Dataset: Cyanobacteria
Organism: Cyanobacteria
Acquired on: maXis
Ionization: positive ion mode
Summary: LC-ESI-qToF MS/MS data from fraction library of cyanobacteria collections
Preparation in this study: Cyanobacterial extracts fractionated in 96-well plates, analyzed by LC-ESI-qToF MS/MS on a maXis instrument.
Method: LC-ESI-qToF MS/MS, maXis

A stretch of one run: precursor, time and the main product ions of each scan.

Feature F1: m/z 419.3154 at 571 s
164.0797 14.54, 193.0860 22.45, 261.2194 45.12, 262.2219 16.81, 391.3112 8.46,
401.2997 12.70, 402.3121 13.12, 416.3302 14.97, 417.2695 7.70, 419.3126 100.00

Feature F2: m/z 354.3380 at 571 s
111.0641 7.69, 163.1544 9.84, 259.9461 7.87, 282.3148 12.16, 299.8136 8.59,
311.2693 8.05, 312.3329 20.03, 313.2902 21.64, 331.3034 20.94, 354.3377 100.00

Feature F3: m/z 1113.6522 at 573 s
547.2472 15.71, 558.2445 14.37, 649.3474 12.65, 665.3130 13.22, 675.3566 12.26,
869.4682 13.02, 875.4816 11.88, 1110.6383 13.22, 1111.6287 70.31, 1113.6515 100.00

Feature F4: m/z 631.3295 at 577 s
226.9583 6.84, 362.9265 6.52, 403.2070 5.55, 500.4230 5.55, 515.2446 6.95,
601.3813 13.57, 602.4058 10.58, 628.4068 6.09, 629.4091 6.30, 631.3256 100.00

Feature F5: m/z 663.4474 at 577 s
313.2741 6.30, 349.2295 16.89, 361.1969 18.82, 493.3910 5.88, 515.5261 5.21,
561.2788 5.29, 562.2887 7.73, 589.2816 11.18, 590.2900 5.88, 663.4438 100.00

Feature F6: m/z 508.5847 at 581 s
193.1073 8.53, 228.1582 7.98, 279.1999 8.35, 322.2568 9.65, 329.2507 9.09,
408.2728 9.28, 447.2804 8.35, 493.5814 11.51, 506.5501 10.21, 508.5793 100.00

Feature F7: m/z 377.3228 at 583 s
109.1009 12.25, 142.0755 15.91, 157.0996 18.65, 159.1155 19.37, 183.1208 10.60,
209.1360 10.42, 253.1921 12.25, 334.3111 14.62, 375.2876 25.95, 377.3196 100.00

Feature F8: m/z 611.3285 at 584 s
273.2092 6.79, 412.7379 7.44, 435.2525 7.05, 445.7907 6.79, 476.2755 7.18,
507.2791 7.18, 523.2919 11.22, 581.3001 7.31, 609.3439 100.00, 611.3207 22.33

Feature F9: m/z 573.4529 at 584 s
147.1180 2.91, 148.0755 3.32, 158.9634 3.05, 228.9672 3.18, 234.1217 3.60,
237.1156 2.98, 252.1905 2.98, 444.3799 3.25, 454.7270 2.91, 573.4471 100.00

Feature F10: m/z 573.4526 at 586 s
133.0956 1.68, 201.1318 1.61, 207.1718 1.58, 236.0410 1.93, 249.0396 1.83,
423.2889 1.54, 533.2755 1.65, 571.3074 1.50, 571.4114 1.75, 573.4471 100.00

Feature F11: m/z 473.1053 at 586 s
128.1574 8.19, 172.1146 25.07, 173.1179 8.68, 286.0398 11.13, 288.0329 7.34,
384.4153 8.07, 470.9068 9.17, 471.1058 100.00, 471.3331 14.79, 473.1025 52.34

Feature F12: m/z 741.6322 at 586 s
382.3075 100.00, 383.2619 4.14, 383.3119 24.52, 384.3140 10.74
